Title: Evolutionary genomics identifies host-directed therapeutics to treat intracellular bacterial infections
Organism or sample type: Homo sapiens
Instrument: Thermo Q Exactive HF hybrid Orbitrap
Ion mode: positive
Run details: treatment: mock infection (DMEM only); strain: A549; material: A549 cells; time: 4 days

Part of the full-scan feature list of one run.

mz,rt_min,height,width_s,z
301.796,10.57,6.2e6,7,-
229.714,10.57,9.6e5,7,-
848.693,10.58,4.9e6,6,1
228.105,10.58,1.6e6,13,-
878.799,10.59,1.0e7,8,-
1026.846,10.59,2.3e6,16,-
1047.913,10.59,1.5e6,3,-
313.143,10.59,1.0e6,12,-
233.212,10.59,9.8e5,4,-
577.519,10.59,1.1e7,11,1
1052.864,10.59,1.5e6,3,-
552.506,10.60,1.6e6,11,-
895.714,10.61,2.6e6,13,-
873.299,10.61,1.9e6,8,-
980.844,10.61,1.8e6,10,-
603.534,10.61,6.5e6,11,1
876.255,10.61,3.4e6,4,1
875.869,10.62,3.6e6,7,-
805.749,10.62,1.3e6,7,-
236.218,10.63,8.4e5,7,-
874.321,10.64,3.2e6,3,1
896.718,10.64,2.6e6,9,-
236.212,10.64,9.7e5,8,-
601.519,10.64,3.0e6,10,-
301.790,10.65,6.4e6,5,-
982.822,10.65,3.7e6,5,1
225.203,10.65,3.5e6,14,-
830.759,10.65,3.5e6,11,1
810.755,10.65,3.1e6,10,1
225.454,10.65,2.2e6,14,-
950.874,10.65,1.1e6,5,-
957.867,10.66,4.2e6,15,-
900.906,10.66,2.8e6,14,-
602.522,10.66,1.9e6,10,-
341.243,10.66,1.4e6,6,-
894.791,10.67,4.8e6,6,1
868.777,10.67,2.0e6,7,1
901.313,10.67,1.3e6,4,-
1504.101,10.67,1.3e6,5,-
952.874,10.67,9.8e5,4,-
